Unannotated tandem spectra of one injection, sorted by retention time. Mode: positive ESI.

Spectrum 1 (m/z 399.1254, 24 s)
strong (>30%): 399.1261
medium (5-30%): 114.0525 132.0995 136.0351 137.0609 196.0600
weak (<5%): 136.0623 161.0514 168.0607 243.0389 381.1107

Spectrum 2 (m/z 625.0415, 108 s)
strong (>30%): 622.0292
medium (5-30%): 540.0063 623.0320
weak (<5%): 477.9901 558.0162

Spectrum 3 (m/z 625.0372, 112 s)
strong (>30%): 622.0291
medium (5-30%): 540.0057 623.0321
weak (<5%): 477.9897 558.0163

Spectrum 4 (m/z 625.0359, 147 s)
strong (>30%): 622.0288
medium (5-30%): 540.0055 623.0314
weak (<5%): 477.9888 558.0160

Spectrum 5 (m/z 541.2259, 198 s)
strong (>30%): 541.2244
medium (5-30%): 149.0576 267.1180 283.1296 295.1155 311.1495 377.1400 409.1785 411.1975 443.1553 484.1569

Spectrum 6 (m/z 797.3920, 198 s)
strong (>30%): 409.1827 411.1975
medium (5-30%): 407.1350 409.1089 410.1855 412.2010

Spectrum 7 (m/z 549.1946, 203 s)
strong (>30%): 369.1876 387.1388 547.2348 549.1955
medium (5-30%): 131.0471 189.0518 203.0535 207.1393 267.0598 279.1201 285.1302 295.1666 370.1870 547.1749

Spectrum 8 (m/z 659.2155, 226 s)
strong (>30%): 317.1218 365.0841 383.0943 657.2021 659.2152
medium (5-30%): 123.0443 209.0802 315.1064 318.1307 339.1416 355.1714 366.0865 384.0946
weak (<5%): 181.0501

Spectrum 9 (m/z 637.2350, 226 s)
strong (>30%): 181.0482 343.1013 634.1442
medium (5-30%): 127.0385 182.0526 199.0589 303.0521 326.0307 331.0974 332.1058 344.1023 622.0274 635.1511
weak (<5%): 325.0929

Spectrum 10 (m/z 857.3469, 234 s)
strong (>30%): 373.1391
medium (5-30%): 341.1132 374.1416 441.1721
weak (<5%): 305.1479 375.1486 677.2814 678.2844

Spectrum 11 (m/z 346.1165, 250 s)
strong (>30%): 124.0521 201.0051
medium (5-30%): 98.9750 110.9746 127.0388 128.9858 133.0644 158.9944 165.0881 181.0426 188.0149 219.0170 237.0294 242.0482

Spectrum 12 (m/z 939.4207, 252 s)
strong (>30%): 479.1878 481.2038
medium (5-30%): 175.1465 289.0528 435.1988 463.1927 480.1917 482.2081 483.2170 484.2201

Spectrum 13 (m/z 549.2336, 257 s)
strong (>30%): 163.0381
medium (5-30%): 135.1161 147.0431 164.0424 177.0522 263.0723
weak (<5%): 149.0946 165.0506 205.1218 207.1355 291.0822 307.0854 547.3443 549.2297

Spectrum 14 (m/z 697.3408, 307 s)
strong (>30%): 697.3392
medium (5-30%): 469.2042
weak (<5%): 123.0399 197.0768 209.0788 211.0899 237.1109 251.1248 285.1743 379.1712 455.3114 470.2092 481.2054 695.3354

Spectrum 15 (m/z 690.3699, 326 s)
strong (>30%): 214.1791 344.2459 442.3150
medium (5-30%): 123.0399 177.0522 197.0783 209.0766 215.1789 345.2454 443.3167 462.2290 590.2814 592.2972 690.3702

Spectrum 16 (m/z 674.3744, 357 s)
strong (>30%): 214.1796
medium (5-30%): 197.0767 215.1812 328.2491 329.2500 426.3236 427.3268
weak (<5%): 123.0392 195.0956 253.1045 310.2332 341.1560 462.2260 633.2660

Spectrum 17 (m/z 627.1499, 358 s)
strong (>30%): 163.0373 624.0343
medium (5-30%): 123.0392 137.0564 161.0567 164.0397 211.0911 237.1101 268.0720 295.0616 447.1056 542.0126 625.0392
weak (<5%): 209.0777

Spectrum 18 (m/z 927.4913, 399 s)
strong (>30%): 927.4963
weak (<5%): 123.0404 138.0589 139.0751 191.0657 195.0994 209.0778 211.0956 251.1329 327.1446 431.1944 439.2239 681.3521 925.4980

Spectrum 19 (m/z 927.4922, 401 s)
strong (>30%): 927.4918
weak (<5%): 109.0984 195.0995 211.0916 267.1198 267.1597 311.1458 323.1436 325.1592 357.0101 369.1779 415.1992 925.4035 925.4846

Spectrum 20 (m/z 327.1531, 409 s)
strong (>30%): 239.0690 257.0803 271.0963 286.1180
medium (5-30%): 197.0578 207.0433 211.0741 221.0596 225.0897 240.0713 242.0568 253.0837 254.0924 258.0836

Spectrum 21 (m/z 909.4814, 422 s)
strong (>30%): 909.4839
medium (5-30%): 681.3428
weak (<5%): 123.0386 137.0569 195.0960 197.0791 211.0915 237.1116 335.2573 336.2635 546.3896 631.2589 747.4435 907.4774

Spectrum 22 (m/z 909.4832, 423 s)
strong (>30%): 909.4838
medium (5-30%): 631.2596
weak (<5%): 193.1231 197.0760 209.0803 237.1044 253.1010 285.1696 463.2283 546.3832 632.2656 681.3431 682.3461 747.4217

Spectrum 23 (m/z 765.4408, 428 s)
strong (>30%): 765.4408
medium (5-30%): 519.2938 747.4298
weak (<5%): 211.0909 269.1366 271.1165 335.2572 367.1747 487.2160 488.2285 520.2937 591.5384 721.4146 763.4189

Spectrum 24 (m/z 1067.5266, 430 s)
strong (>30%): 163.0378
medium (5-30%): 164.0417 309.1446 327.1584 335.2558 497.2925 627.2430 707.4146 725.4267 887.4612 888.4637
weak (<5%): 498.2943 726.4291

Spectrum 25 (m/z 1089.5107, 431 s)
strong (>30%): 1089.5073
medium (5-30%): 163.0356 865.4781 881.4561
weak (<5%): 209.0840 335.2598 339.1427 511.2561 519.2932 866.4986 883.4684 909.4622 927.4543 928.4707

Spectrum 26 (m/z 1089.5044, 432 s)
strong (>30%): 1089.5050
medium (5-30%): 163.0371 865.4707 881.4733 909.4614 927.4724
weak (<5%): 137.0561 179.0660 195.0991 519.2930 628.2479 866.4893 882.4750 910.4731

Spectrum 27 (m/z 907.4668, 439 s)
strong (>30%): 905.5081 907.4642
medium (5-30%): 123.0408 139.1145 163.0382 164.0421 165.0493 181.0839 197.0749 271.1184 323.1537 401.1896 443.2200 905.4317

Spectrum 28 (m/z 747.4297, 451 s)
strong (>30%): 747.4302
medium (5-30%): 469.2043 519.2939
weak (<5%): 123.0406 137.0558 181.0848 184.0709 195.0006 197.0786 209.0750 251.1242 335.2591 520.2953 577.5154

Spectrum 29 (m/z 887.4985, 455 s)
strong (>30%): 887.4984
medium (5-30%): 123.0395 631.2687
weak (<5%): 195.0963 197.0779 209.0775 267.1190 311.1494 323.1442 324.1184 369.1876 455.2235 632.2671 747.4233

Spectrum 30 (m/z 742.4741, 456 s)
strong (>30%): 123.0409 193.1223 211.1295 251.1237 285.1684 335.2579 469.2029 519.2952 545.3834
medium (5-30%): 195.0022 197.0780 209.0766 237.1068 401.1794

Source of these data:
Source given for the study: food metagenome
Instrument: maXis
Study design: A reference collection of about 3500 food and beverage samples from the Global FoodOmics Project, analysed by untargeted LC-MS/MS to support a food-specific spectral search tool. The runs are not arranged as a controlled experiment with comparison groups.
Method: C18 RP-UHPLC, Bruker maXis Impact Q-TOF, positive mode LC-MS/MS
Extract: ethanol
Material: food and beverage
Title: Global Foodomics dataset 3500
Tags: food
